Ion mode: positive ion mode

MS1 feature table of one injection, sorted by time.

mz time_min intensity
466.448 14.91 3.0e1
516.451 14.91 2.5e1
490.432 14.91 2.2e1
101.005 14.91 1.1e1
534.509 14.92 8.2e1
564.561 14.92 8.0e1
480.465 14.92 5.1e1
623.651 14.92 3.2e1
663.665 14.92 2.1e1
587.560 14.92 1.9e1
662.653 14.93 4.2e1
549.521 14.93 3.6e1
470.462 14.93 2.7e1
125.975 14.93 1.7e1
512.522 14.93 6.0e1
142.997 14.93 3.8e1
453.769 14.93 1.4e1
158.990 14.93 1.1e1
185.122 14.93 7.1e0
536.527 14.94 8.1e1
648.650 14.94 6.0e1
582.598 14.94 5.2e1
138.984 14.94 3.2e1
708.715 14.94 2.3e1
685.634 14.94 2.0e1
156.990 14.94 1.6e1
594.598 14.95 7.4e1
607.601 14.95 3.5e1
493.459 14.95 2.3e1
680.685 14.95 2.1e1
186.985 14.96 5.8e1
572.544 14.96 3.7e1
110.021 14.96 3.0e1
538.544 14.97 8.1e1
554.556 14.97 5.1e1
284.913 14.97 3.6e1
520.488 14.98 7.6e1
145.954 14.98 3.6e1
561.537 14.98 3.2e1
452.430 14.98 2.7e1
